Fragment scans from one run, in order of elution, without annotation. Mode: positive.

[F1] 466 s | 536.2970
189.0599 [66]
261.1413 [62]
317.1388 [63]
324.1789 [100]
350.1648 [84]
357.1832 [62]
433.1883 [78]
514.7994 [91]
518.2339 [68]
521.3278 [73]

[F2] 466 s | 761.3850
177.1254 [48]
207.0629 [100]
381.1452 [72]
399.1875 [99]
484.2664 [57]
504.2059 [76]
521.2000 [47]
552.0497 [64]
669.0468 [50]
741.7383 [49]

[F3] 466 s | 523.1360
197.0397 [15]
229.0477 [19]
327.1119 [32]
327.1265 [100]
327.1490 [11]
328.1237 [17]
328.1399 [14]
403.1056 [24]
482.1992 [12]
488.2460 [16]

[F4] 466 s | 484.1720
112.1119 [100]
113.0677 [52]
162.0992 [47]
252.0880 [43]
265.1118 [50]
288.1598 [80]
289.1513 [52]
289.1713 [63]
368.1203 [43]
402.2958 [65]

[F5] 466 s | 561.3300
149.0220 [50]
207.0694 [62]
215.1049 [80]
265.1208 [76]
279.1357 [100]
279.1466 [70]
500.2035 [90]
502.2216 [58]
521.1579 [56]
532.2568 [69]

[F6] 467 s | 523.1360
207.0652 [19]
229.0595 [16]
235.0464 [9]
265.1187 [14]
269.0836 [24]
327.1251 [100]
328.1284 [15]
328.1465 [10]
441.1992 [9]
482.1276 [10]

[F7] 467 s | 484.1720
112.1140 [52]
149.0234 [24]
221.0757 [26]
230.1143 [35]
230.1242 [27]
287.1920 [23]
288.1574 [100]
401.1372 [25]
402.2033 [23]
420.7285 [32]

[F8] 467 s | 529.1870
149.0207 [38]
149.0295 [28]
189.0514 [38]
207.0648 [100]
247.0957 [44]
247.1051 [20]
265.1083 [35]
355.0678 [24]
355.0886 [57]
413.1205 [33]

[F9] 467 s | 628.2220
149.0197 [15]
157.0491 [13]
207.0670 [100]
215.0912 [29]
265.1241 [20]
355.0821 [17]
413.1229 [24]
415.2756 [14]
436.2249 [19]
583.2700 [14]

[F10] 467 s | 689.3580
123.0831 [4]
215.1483 [4]
229.0427 [4]
399.1870 [4]
399.2027 [5]
404.2424 [4]
413.1290 [6]
600.3299 [9]
607.2179 [4]
689.3653 [100]

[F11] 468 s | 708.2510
133.0850 [26]
252.1667 [24]
333.2011 [34]
333.2140 [71]
399.1894 [72]
484.1984 [29]
537.1802 [26]
609.1529 [100]
610.1695 [59]
665.2664 [31]

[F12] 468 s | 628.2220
157.0515 [53]
189.0564 [27]
207.0671 [99]
215.0881 [73]
215.1000 [100]
217.0911 [32]
229.0488 [28]
413.1205 [62]
540.9914 [34]
628.2234 [37]

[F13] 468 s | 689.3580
151.1108 [3]
207.0583 [4]
215.0997 [8]
265.1083 [4]
266.1044 [3]
606.8574 [4]
613.2227 [3]
641.8650 [3]
643.3524 [6]
689.3652 [100]

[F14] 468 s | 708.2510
224.1738 [31]
265.1085 [51]
333.2007 [44]
334.2296 [29]
527.0591 [28]
609.1532 [100]
609.1729 [44]
610.1691 [37]
619.7374 [48]
664.2220 [49]

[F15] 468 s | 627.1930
207.0605 [4]
207.0683 [6]
215.0924 [100]
216.0972 [7]
244.0730 [5]
413.1293 [7]
627.1896 [7]

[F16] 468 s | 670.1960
149.0246 [9]
217.0999 [8]
265.1008 [7]
265.1137 [13]
266.1824 [7]
357.2177 [7]
399.1978 [100]
456.1287 [8]
531.1710 [7]
625.1276 [14]

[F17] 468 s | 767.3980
207.0736 [4]
402.2599 [4]
521.2601 [3]
539.1204 [4]
556.2731 [4]
704.0334 [5]
722.3046 [5]
732.2629 [3]
745.0502 [3]
767.4003 [100]

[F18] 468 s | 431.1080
149.0248 [100]
189.0582 [29]
207.0619 [62]
207.0789 [18]
235.1009 [23]
265.1071 [16]
290.1317 [10]
297.0374 [31]
309.0772 [15]
413.1749 [10]

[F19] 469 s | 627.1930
157.0499 [10]
207.0732 [5]
215.0924 [100]
216.0977 [6]

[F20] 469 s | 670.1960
352.2247 [6]
399.1993 [100]
455.1151 [5]
456.1253 [6]
567.0812 [5]
629.2555 [5]

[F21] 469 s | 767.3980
149.0285 [67]
302.1167 [77]
430.7681 [87]
472.1794 [92]
634.8126 [100]
663.1877 [100]
668.3292 [79]
727.4274 [73]
730.2753 [94]
750.3385 [96]

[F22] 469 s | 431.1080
149.0233 [100]
149.0341 [13]
150.0290 [14]
177.0570 [22]
207.0647 [77]
235.0994 [20]
265.1160 [10]
297.0470 [54]
309.0867 [17]
355.0833 [12]

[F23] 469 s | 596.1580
207.0661 [25]
265.1061 [4]
355.0822 [21]
413.1228 [100]
414.1252 [16]

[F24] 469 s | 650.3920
177.1165 [22]
215.0993 [23]
263.1615 [34]
427.2796 [21]
513.3110 [29]
545.3006 [48]
551.1149 [100]
551.1375 [44]
552.1258 [36]
559.3102 [44]

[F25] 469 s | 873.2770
475.0952 [13]
601.1252 [4]
623.1129 [100]
624.1166 [24]
873.2888 [14]

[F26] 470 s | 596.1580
149.0254 [4]
207.0654 [23]
355.0829 [19]
356.0874 [4]
413.1227 [100]
414.1285 [16]

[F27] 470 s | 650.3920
177.1171 [17]
207.0702 [16]
219.1432 [27]
253.1364 [15]
551.1244 [87]
551.1402 [29]
552.1133 [23]
552.1306 [17]
559.3137 [100]
615.3849 [17]

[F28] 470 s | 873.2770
475.0931 [10]
475.1078 [6]
623.1127 [100]
624.1168 [22]
873.2889 [14]

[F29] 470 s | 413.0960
149.0237 [74]
189.0547 [38]
207.0663 [17]
289.1185 [5]
290.1156 [5]
297.0391 [100]
298.0443 [12]
355.0822 [26]

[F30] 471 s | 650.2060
149.0340 [28]
229.0472 [91]
265.1033 [40]
453.1179 [30]
479.1476 [31]
551.1147 [100]
551.1373 [65]
552.1179 [54]
564.6171 [41]
578.1888 [26]

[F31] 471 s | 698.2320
149.0263 [22]
207.0659 [85]
251.0918 [100]
252.0936 [9]
265.1093 [86]
265.1222 [16]
266.1149 [11]
399.1089 [15]
458.1698 [18]
698.2395 [12]

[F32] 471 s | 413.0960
149.0237 [92]
189.0557 [42]
207.0674 [23]
289.1198 [8]
290.1186 [11]
297.0408 [100]
298.0380 [8]
298.0537 [8]
355.0762 [10]
355.0897 [15]

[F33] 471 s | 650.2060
229.0503 [21]
229.0600 [14]
266.1277 [11]
367.1284 [13]
419.2219 [12]
453.1181 [13]
479.1497 [20]
527.8038 [12]
551.1167 [100]
551.1385 [26]

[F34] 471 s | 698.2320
193.0528 [13]
207.0675 [51]
251.0946 [100]
265.1084 [90]
266.1037 [8]
266.1146 [8]
342.0971 [9]
457.1496 [23]
641.2877 [11]
681.3606 [10]

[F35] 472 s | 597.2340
163.1082 [21]
207.0699 [56]
211.1020 [39]
300.1465 [23]
331.2163 [28]
339.2771 [21]
355.1057 [30]
359.1602 [100]
368.1400 [19]
409.2240 [26]

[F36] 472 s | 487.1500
187.1228 [13]
198.1410 [10]
219.0932 [13]
247.0682 [19]
254.0564 [12]
284.1831 [11]
307.1376 [11]
339.1565 [100]
340.1510 [17]
367.1176 [44]

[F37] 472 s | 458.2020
99.0455 [43]
207.0638 [42]
210.0872 [46]
253.1596 [38]
261.1120 [43]
289.1113 [100]
336.1905 [96]
340.3197 [45]
421.2793 [46]
426.2172 [48]

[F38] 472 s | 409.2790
100.0390 [42]
128.1103 [47]
135.0866 [32]
165.0830 [28]
177.0590 [52]
182.1191 [100]
183.1176 [28]
210.0864 [32]
210.1873 [77]
284.1019 [34]

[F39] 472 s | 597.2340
100.1049 [51]
261.0798 [52]
261.0919 [74]
289.1295 [67]
359.1565 [79]
394.1857 [52]
414.1353 [100]
466.2740 [94]
579.2662 [54]
580.4804 [79]

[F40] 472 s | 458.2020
150.0245 [26]
174.0251 [30]
279.1282 [23]
289.1164 [100]
299.1563 [44]
365.2971 [29]
380.1633 [30]
394.2753 [49]
396.3324 [31]
413.1827 [34]

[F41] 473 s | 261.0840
103.0567 [13]
105.0343 [63]
129.0672 [22]
142.0789 [15]
155.0873 [100]
159.0421 [81]
159.0495 [43]
183.0770 [13]
246.1257 [22]
247.1321 [18]

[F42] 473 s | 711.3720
127.1287 [59]
226.1232 [57]
315.1586 [58]
318.2256 [57]
391.1045 [67]
403.2006 [73]
405.1281 [58]
457.1273 [100]
491.2556 [59]
575.8149 [59]

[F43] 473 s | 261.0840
105.0343 [61]
131.0515 [20]
153.0708 [23]
155.0830 [35]
155.0902 [66]
159.0444 [100]
159.0544 [32]
232.1187 [29]
246.1271 [17]
247.1414 [24]

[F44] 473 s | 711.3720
190.1020 [3]
281.1660 [4]
429.1111 [4]
559.3040 [3]
593.2501 [4]
603.8414 [3]
612.8036 [3]
646.3331 [3]
670.2870 [4]
711.3802 [100]

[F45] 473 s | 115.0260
63.0195 [8]
65.0370 [8]
74.0154 [9]
75.0066 [11]
75.0117 [9]
75.0239 [9]
76.0232 [10]
85.0094 [12]
89.0390 [100]
89.0473 [52]

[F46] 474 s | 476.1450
207.0699 [100]
209.0803 [31]
229.0573 [41]
270.0945 [27]
288.1617 [67]
289.1650 [27]
310.1439 [26]
435.1078 [56]
458.2518 [31]
467.1083 [34]

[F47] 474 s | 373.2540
135.0036 [76]
144.0981 [61]
159.0963 [65]
207.1138 [62]
236.1289 [79]
263.1378 [61]
264.1121 [100]
316.1441 [79]
329.2025 [64]
355.3252 [94]

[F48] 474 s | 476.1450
100.1135 [28]
149.0664 [29]
207.0661 [100]
209.0764 [47]
229.0543 [66]
246.2046 [31]
287.1718 [30]
288.1573 [43]
328.1623 [50]
409.1970 [36]

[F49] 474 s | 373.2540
117.0769 [46]
164.0630 [41]
179.1358 [74]
207.1162 [52]
218.1361 [41]
222.9975 [47]
230.1119 [87]
291.1188 [45]
333.2071 [100]
356.2157 [55]

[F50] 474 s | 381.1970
172.0754 [91]
201.1263 [48]
207.0640 [80]
221.1432 [77]
223.0892 [52]
227.0130 [78]
237.1536 [100]
265.0805 [61]
303.1628 [48]
309.1610 [63]

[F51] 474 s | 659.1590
149.0256 [11]
189.0590 [5]
207.0674 [45]
229.0475 [100]
265.1068 [27]
435.1067 [19]

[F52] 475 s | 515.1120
165.0957 [23]
207.0689 [52]
216.0564 [34]
229.0475 [100]
265.1012 [29]
315.2211 [28]
327.1591 [38]
439.2480 [25]
444.3354 [33]
477.2949 [33]

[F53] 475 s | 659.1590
149.0240 [16]
171.0111 [4]
207.0637 [27]
207.0752 [11]
229.0482 [100]
230.0520 [6]
265.1061 [27]
265.1174 [7]
266.1103 [4]
435.1049 [15]

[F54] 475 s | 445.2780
133.0965 [79]
189.0582 [67]
204.9945 [56]
210.1808 [66]
259.1632 [66]
344.2249 [100]
362.1537 [60]
384.2523 [59]
405.1891 [81]
428.2997 [90]

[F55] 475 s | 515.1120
207.0674 [41]
229.0502 [100]
255.0508 [17]
266.0975 [14]
267.1208 [15]
327.1339 [15]
351.3027 [17]
471.2045 [17]
474.2060 [13]
475.2348 [14]

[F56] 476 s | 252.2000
57.0759 [47]
81.0700 [40]
83.0854 [66]
93.0705 [49]
107.0848 [70]
128.1442 [39]
135.1154 [100]
153.1327 [74]
208.1144 [44]
237.1525 [56]

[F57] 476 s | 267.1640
99.0678 [14]
119.0882 [100]
133.1019 [42]
134.1042 [19]
147.1142 [22]
151.1099 [28]
157.1093 [15]
185.1214 [19]
193.1262 [11]
253.1867 [11]

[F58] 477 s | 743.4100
215.0757 [55]
250.0783 [41]
265.1123 [44]
357.1780 [75]
409.1905 [100]
410.2050 [40]
513.1592 [57]
664.3651 [41]
667.2120 [51]
726.3701 [39]

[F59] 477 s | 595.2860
143.1119 [28]
207.0666 [100]
385.1749 [32]
399.1827 [34]
413.1226 [79]
413.1548 [29]
448.0807 [26]
453.2649 [26]
464.1822 [49]
551.2709 [33]

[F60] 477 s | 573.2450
192.1113 [39]
207.0641 [95]
207.0731 [39]
247.0620 [51]
293.1928 [69]
367.1223 [37]
367.1658 [39]
393.1544 [37]
425.1568 [100]
541.2658 [60]

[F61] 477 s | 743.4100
357.1695 [83]
409.1729 [59]
409.1857 [100]
410.1692 [90]
431.2116 [36]
467.3816 [47]
607.2609 [61]
696.8730 [36]
703.3262 [42]
709.3317 [42]

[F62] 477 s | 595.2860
149.0237 [28]
207.0665 [100]
355.0897 [13]
388.1233 [7]
408.1465 [7]
413.1218 [44]
447.2895 [7]
447.3043 [8]
448.3049 [8]
561.1451 [17]

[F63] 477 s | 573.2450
149.0295 [88]
196.1109 [45]
207.0658 [100]
233.0822 [48]
265.1139 [34]
277.1707 [38]
351.1802 [34]
405.2122 [34]
426.1944 [38]
532.1593 [42]

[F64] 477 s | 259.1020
91.0583 [15]
105.0681 [20]
105.0745 [15]
128.0570 [12]
129.0682 [13]
142.0786 [13]
143.0841 [50]
157.1011 [100]
171.0777 [11]
171.1180 [12]

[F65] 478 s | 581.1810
149.0224 [43]
207.0592 [34]
208.0737 [47]
209.0733 [21]
367.1193 [100]
368.1138 [24]
368.1294 [20]
403.1028 [24]
403.2246 [20]
441.2050 [18]

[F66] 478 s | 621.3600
207.0673 [100]
229.0520 [31]
241.1546 [36]
432.2473 [38]
435.1026 [50]
435.3468 [26]
449.1849 [30]
455.1046 [33]
581.3262 [34]
617.1004 [23]

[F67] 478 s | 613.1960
191.0777 [51]
210.1429 [38]
225.0994 [38]
229.0557 [67]
265.1090 [87]
305.1010 [58]
415.0902 [37]
550.2856 [38]
555.1556 [36]
569.2491 [100]

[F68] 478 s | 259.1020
91.0540 [25]
105.0695 [26]
128.0591 [19]
129.0707 [42]
143.0851 [65]
157.1036 [100]
158.1038 [17]
171.0802 [31]
171.1193 [21]
185.1386 [26]

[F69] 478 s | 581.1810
149.0262 [100]
150.0330 [40]
207.0629 [90]
208.0672 [64]
209.0757 [55]
215.0877 [25]
367.1117 [98]
367.1302 [31]
403.1081 [25]
407.1476 [21]

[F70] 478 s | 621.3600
89.0631 [20]
149.0228 [47]
155.0757 [23]
207.0643 [100]
229.0418 [17]
229.0533 [61]
389.1913 [16]
473.2263 [21]
484.5881 [23]
531.7468 [21]

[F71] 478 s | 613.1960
118.0957 [10]
122.1092 [10]
150.0309 [10]
229.0467 [10]
232.1133 [17]
265.1082 [15]
266.2227 [15]
391.2234 [12]
486.0105 [10]
613.1943 [100]

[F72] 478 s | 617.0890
199.0651 [44]
207.0627 [57]
207.0719 [41]
229.0488 [34]
245.0358 [100]
360.1990 [33]
470.3113 [26]
560.6653 [64]
574.2732 [50]
599.1241 [64]

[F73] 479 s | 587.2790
133.0912 [29]
149.0257 [100]
175.1237 [50]
207.0640 [51]
208.0722 [30]
355.0808 [41]
413.1153 [63]
413.1364 [61]
569.2242 [36]
578.8048 [35]

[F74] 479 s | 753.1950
87.0507 [8]
149.0271 [34]
207.0667 [100]
363.1033 [15]
381.1145 [17]
413.1228 [53]
561.1230 [9]
587.1865 [12]
619.1817 [11]
734.3958 [9]

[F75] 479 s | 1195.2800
207.0629 [7]
601.1246 [8]
602.1185 [6]
617.1047 [100]
618.0969 [19]
618.1317 [11]
623.1534 [7]
823.1526 [7]
1029.2218 [24]
1030.2295 [8]

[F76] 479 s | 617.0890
149.0263 [84]
207.0637 [100]
229.0441 [39]
229.2708 [51]
245.0207 [58]
245.0409 [68]
266.1183 [34]
322.1743 [39]
599.1039 [35]
617.0845 [76]

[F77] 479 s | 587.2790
189.1259 [17]
207.0621 [30]
208.0656 [30]
275.1932 [22]
297.0610 [17]
373.1310 [22]
398.1497 [17]
483.2859 [40]
578.3199 [16]
587.2786 [100]

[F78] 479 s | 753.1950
174.0402 [13]
207.0670 [100]
265.1051 [15]
413.1134 [15]
413.1268 [36]
458.2234 [28]
516.5137 [13]
587.1752 [17]
587.1984 [16]
619.1859 [17]

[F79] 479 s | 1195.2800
207.0618 [4]
617.1046 [100]
618.0996 [14]
618.1230 [6]
1029.2101 [13]
1030.2177 [6]

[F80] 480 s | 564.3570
563.3752 [5]
563.4077 [1]
564.2548 [1]
564.3048 [2]
564.3809 [100]
564.7767 [1]

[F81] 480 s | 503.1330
149.0240 [100]
207.0685 [56]
214.0953 [16]
288.0910 [49]
288.1021 [67]
317.1333 [23]
383.1584 [32]
390.2022 [31]
391.1223 [26]
403.2544 [21]

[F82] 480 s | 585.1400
142.0657 [11]
149.0231 [13]
207.0634 [21]
207.0752 [12]
208.0695 [12]
213.0719 [100]
213.0876 [13]
296.1504 [11]
351.1999 [11]
419.1394 [14]

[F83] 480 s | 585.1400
149.0267 [44]
155.0392 [11]
163.0740 [11]
207.0671 [67]
207.0807 [17]
213.0734 [100]
292.1204 [12]
413.1306 [40]
419.1253 [19]
496.2979 [10]

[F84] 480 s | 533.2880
149.0268 [43]
207.0667 [38]
209.0723 [25]
265.1053 [84]
274.1291 [32]
349.2439 [23]
408.2216 [37]
415.2331 [22]
515.2993 [24]
533.2831 [100]

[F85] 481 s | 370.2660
111.0454 [54]
121.0304 [24]
128.0714 [30]
149.0183 [25]
149.0263 [68]
167.9944 [38]
204.9822 [61]
210.1492 [100]
309.0313 [18]
353.0097 [31]

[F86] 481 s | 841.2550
174.1088 [4]
177.1180 [3]
199.0970 [3]
207.0742 [3]
229.0550 [5]
339.1671 [3]
730.2338 [3]
800.9711 [3]
824.3630 [3]
841.2537 [100]

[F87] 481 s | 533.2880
249.1709 [41]
265.1041 [100]
289.1529 [66]
370.6883 [37]
377.2467 [32]
391.2144 [35]
404.1416 [32]
411.0381 [70]
429.2315 [64]
470.3775 [37]

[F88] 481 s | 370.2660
128.0652 [20]
128.0701 [48]
149.0225 [78]
167.9964 [67]
168.0078 [19]
182.1514 [24]
182.1585 [19]
210.1484 [100]
218.1200 [18]
352.9885 [29]

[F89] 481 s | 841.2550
441.1970 [4]
463.1376 [4]
479.3143 [3]
529.2473 [4]
539.5079 [4]
671.3750 [7]
705.6721 [3]
722.7495 [4]
819.9056 [4]
841.2553 [100]

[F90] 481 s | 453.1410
105.0358 [11]
149.0221 [5]
173.9879 [6]
288.1108 [6]
311.2077 [6]
412.1980 [13]
412.2575 [100]
413.2558 [31]
413.2703 [15]
435.2331 [6]

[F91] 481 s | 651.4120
187.1526 [53]
247.1029 [66]
265.1113 [58]
288.0408 [56]
321.1447 [46]
380.1766 [45]
397.4253 [100]
537.0951 [44]
578.2959 [82]
634.3341 [42]

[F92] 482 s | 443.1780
169.0845 [35]
189.0535 [58]
191.0774 [20]
240.1204 [23]
247.0979 [100]
248.1074 [24]
279.1399 [21]
317.0952 [62]
325.2698 [28]
403.2130 [44]

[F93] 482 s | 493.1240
149.0216 [38]
189.0597 [74]
207.0699 [39]
247.0930 [100]
247.1024 [56]
248.0960 [30]
265.0818 [25]
265.1099 [94]
313.2381 [22]
395.2299 [25]

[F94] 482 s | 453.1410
105.0388 [8]
207.0611 [8]
267.0626 [5]
284.1555 [6]
330.1830 [17]
412.2053 [11]
412.2568 [100]
413.2627 [38]
436.2383 [7]
453.1400 [6]

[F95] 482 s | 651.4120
236.1178 [25]
265.1016 [27]
289.1188 [32]
344.7357 [30]
453.1094 [27]
526.1784 [34]
552.1180 [100]
589.3490 [28]
635.2209 [22]
637.0886 [31]

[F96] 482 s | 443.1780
189.0539 [81]
245.1276 [24]
247.0919 [88]
300.0717 [26]
317.1103 [36]
325.2785 [100]
339.2392 [62]
394.2520 [22]
398.2424 [23]
403.2079 [30]

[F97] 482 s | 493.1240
149.0230 [16]
149.0319 [18]
189.0574 [16]
207.0679 [33]
247.0980 [100]
247.1150 [17]
265.1095 [47]
287.0831 [15]
395.2426 [26]
396.2384 [13]

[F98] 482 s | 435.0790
149.0212 [9]
161.0585 [33]
229.0478 [29]
247.0954 [80]
247.1100 [15]
248.1006 [13]
287.0891 [100]
287.1017 [28]
288.0935 [20]
395.2202 [12]

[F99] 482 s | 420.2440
125.0210 [15]
149.0253 [26]
149.1075 [14]
207.0600 [12]
214.0849 [100]
214.0977 [20]
247.1033 [13]
295.1327 [12]
379.2351 [16]
393.2351 [13]

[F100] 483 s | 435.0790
149.0233 [12]
161.0623 [15]
189.0527 [14]
207.0685 [12]
229.0446 [26]
229.0537 [23]
247.0965 [66]
247.1055 [23]
287.0893 [100]
287.1017 [27]

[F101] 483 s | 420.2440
159.1258 [33]
171.1158 [20]
189.0594 [40]
207.0656 [18]
207.1042 [22]
214.0841 [100]
215.0891 [25]
321.1818 [56]
402.2710 [20]
403.2477 [19]

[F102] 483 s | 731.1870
149.0231 [4]
265.1115 [11]
453.1116 [5]
457.1752 [4]
507.1456 [6]
539.7594 [5]
563.6870 [4]
658.5570 [5]
659.1713 [7]
731.1959 [100]

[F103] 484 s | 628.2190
166.1216 [43]
175.0828 [43]
180.1060 [64]
207.0695 [70]
256.1500 [85]
310.1302 [75]
319.6674 [57]
420.9202 [100]
454.1130 [68]
587.2175 [46]

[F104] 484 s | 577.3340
97.0671 [33]
149.0370 [34]
207.0641 [35]
269.0979 [100]
400.2587 [31]
421.1491 [61]
434.2099 [32]
449.2466 [56]
489.2833 [37]
493.1273 [33]

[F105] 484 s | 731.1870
255.0968 [3]
383.6672 [3]
391.1780 [3]
417.7324 [3]
453.1009 [3]
619.2794 [4]
633.0612 [4]
652.2515 [3]
659.1795 [4]
731.1958 [100]

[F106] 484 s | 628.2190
207.0739 [88]
221.0849 [65]
247.1005 [53]
256.1599 [80]
282.2335 [94]
322.3744 [59]
433.2538 [71]
458.1582 [51]
494.3571 [60]
611.2537 [100]

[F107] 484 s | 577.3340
136.1007 [85]
207.0634 [76]
300.2911 [67]
315.1262 [85]
333.1176 [89]
335.1799 [100]
445.0696 [85]
489.2724 [69]
491.2864 [81]
518.2843 [89]

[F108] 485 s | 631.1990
149.0221 [19]
149.0296 [10]
207.0684 [13]
265.1092 [100]
315.1186 [10]
385.1654 [12]
407.1517 [12]
435.2512 [9]
465.2320 [11]
490.2659 [9]

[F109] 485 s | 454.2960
268.2637 [34]
269.2678 [100]
270.2650 [10]
270.2748 [12]
271.2730 [12]
271.2830 [4]

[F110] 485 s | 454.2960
268.2658 [38]
269.2671 [100]
270.2682 [18]
271.2744 [8]

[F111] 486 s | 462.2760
193.0875 [42]
237.0865 [27]
268.2656 [100]
268.2794 [29]
290.1184 [42]
335.1979 [48]
382.0436 [29]
405.1797 [30]
416.2801 [87]
445.2566 [27]

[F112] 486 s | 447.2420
97.0716 [88]
112.1197 [37]
177.8818 [51]
268.2616 [58]
269.0494 [85]
299.0874 [49]
353.2325 [34]
385.2283 [35]
442.2304 [47]
447.2358 [100]

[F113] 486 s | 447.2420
178.1384 [63]
219.1775 [59]
268.2673 [83]
320.2276 [54]
341.1485 [68]
348.1628 [87]
392.1809 [71]
399.3431 [58]
401.1677 [74]
407.1298 [100]

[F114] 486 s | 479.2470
251.1223 [32]
265.1486 [23]
323.0496 [22]
387.1504 [20]
397.2136 [20]
411.1891 [24]
411.1998 [61]
432.2736 [37]
461.2222 [19]
479.2398 [100]

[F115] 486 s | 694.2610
207.0673 [18]
207.0786 [18]
265.1133 [35]
392.2113 [16]
395.1130 [16]
471.1689 [100]
471.1889 [17]
472.1740 [23]
509.2131 [22]
694.2565 [25]

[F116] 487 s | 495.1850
108.0864 [71]
111.0816 [52]
201.0952 [74]
286.1552 [73]
322.1505 [60]
395.1600 [51]
411.1965 [100]
433.2887 [52]
454.2589 [61]
477.3828 [57]

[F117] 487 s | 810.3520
155.0694 [46]
173.0863 [31]
207.0669 [100]
241.1064 [69]
259.1187 [56]
345.1568 [45]
363.1678 [32]
413.1278 [90]
431.1929 [73]
517.2281 [39]

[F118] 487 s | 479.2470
97.0625 [59]
115.0836 [66]
191.1075 [62]
217.0916 [77]
230.1497 [59]
360.2162 [100]
361.1788 [59]
421.1651 [65]
424.2523 [61]
439.2858 [72]

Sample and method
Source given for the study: cover crops
Preparation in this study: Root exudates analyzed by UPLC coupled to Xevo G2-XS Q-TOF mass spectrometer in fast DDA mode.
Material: root exudate
Project: CoverCrop RootExudates LCMS/MS DDA
Repository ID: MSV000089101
